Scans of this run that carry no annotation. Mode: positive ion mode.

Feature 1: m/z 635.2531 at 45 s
362.9253,83  226.9513,999  158.9637,459  124.9224,34  90.9765,524

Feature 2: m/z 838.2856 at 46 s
838.2860,215  794.2928,209  534.8511,137  482.8382,149  480.8315,121
473.1904,115  466.8641,187  430.9138,419  398.8788,199  362.9265,244
278.8720,148  276.8718,268  260.8980,435  258.8995,299  242.9254,288
226.9516,877  206.8852,117  192.9100,323  190.9115,189  158.9636,233
124.9223,685  122.9241,999

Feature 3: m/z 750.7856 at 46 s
462.8605,80  446.8872,34  410.8481,60  394.8741,205  378.8994,94
342.8603,33  326.8867,85  274.8734,217  258.8993,788  242.9254,487
226.9514,36  206.8856,60  190.9118,346  174.9381,145  122.9244,999
106.9506,75

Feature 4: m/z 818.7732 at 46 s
478.8343,59  462.8600,215  446.8866,89  410.8470,70  394.8735,268
378.8990,139  326.8862,94  274.8730,222  258.8987,838  242.9251,563
226.9511,56  206.8856,57  190.9115,354  174.9378,164  124.9223,44
122.9242,999  106.9504,78

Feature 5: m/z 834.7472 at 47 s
536.6929,42  478.8340,112  462.8608,119  410.8474,132  394.8736,223
378.8994,40  342.8607,40  326.8860,55  274.8732,364  258.8990,623
242.9251,242  206.8857,115  190.9116,357  174.9382,77  122.9243,999
106.9507,31

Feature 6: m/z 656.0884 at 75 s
469.0642,397  468.0568,235  450.0459,367  402.0242,378  378.0248,466
373.9934,265  336.0143,884  318.0045,396  301.9727,999  287.9930,645
269.9824,411  258.9898,251  257.9818,214  245.9822,781  239.9714,233
230.9954,423  229.9877,767  215.9718,460  211.9769,273  203.9715,447
185.9608,221  173.9608,322

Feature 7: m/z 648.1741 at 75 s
468.1117,242  307.0419,999  305.0813,57  279.0470,939  273.1080,138
261.0362,44  237.0358,103  219.0253,55  206.0482,38  196.0087,48
177.9986,89  164.0371,318  162.0755,353  162.0213,404  146.0264,264
126.0542,653  122.0263,168  116.0158,78  112.0387,53  107.9930,36
96.0437,432  84.0437,184

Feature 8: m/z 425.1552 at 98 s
425.1563,139  278.0670,70  270.0970,339  255.0582,46  252.0864,78
200.0923,66  198.0756,999  176.0707,59  162.0223,32  156.0631,38
138.0546,294  130.0491,36  84.0442,39

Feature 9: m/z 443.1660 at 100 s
443.1658,258  369.1294,35  323.1255,35  312.1320,260  253.1188,40
239.1025,999  174.0753,35  84.0440,66  70.0649,36

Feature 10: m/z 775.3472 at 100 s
606.7321,41  595.4240,41  572.1730,39  529.2280,56  419.1688,47
416.1816,174  301.1530,999  284.1291,39  253.2668,40  247.1308,144
204.0997,102  184.0945,37  155.0823,40  147.0771,161  145.1402,31
130.0501,48  118.0863,45

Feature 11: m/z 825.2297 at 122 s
645.9873,73  645.1635,134  484.0978,999  456.1028,865  373.0691,78
341.0929,994  339.0775,201  323.0818,153  293.7224,69  264.0622,234

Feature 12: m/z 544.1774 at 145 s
357.1276,35  343.1130,999  212.0786,160  174.0756,589  156.0647,201
128.0698,68  84.0438,154

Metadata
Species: Amycolatopsis japonicum
MS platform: Orbitrap ID-X
Preparation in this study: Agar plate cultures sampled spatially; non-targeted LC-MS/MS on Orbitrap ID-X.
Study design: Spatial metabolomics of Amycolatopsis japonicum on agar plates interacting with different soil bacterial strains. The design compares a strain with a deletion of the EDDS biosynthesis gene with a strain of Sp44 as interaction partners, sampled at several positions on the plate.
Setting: agar plate
Project: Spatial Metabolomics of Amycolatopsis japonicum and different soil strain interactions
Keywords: Amycolatopsis japonicum, Soil bacteria, Metabolic interaction
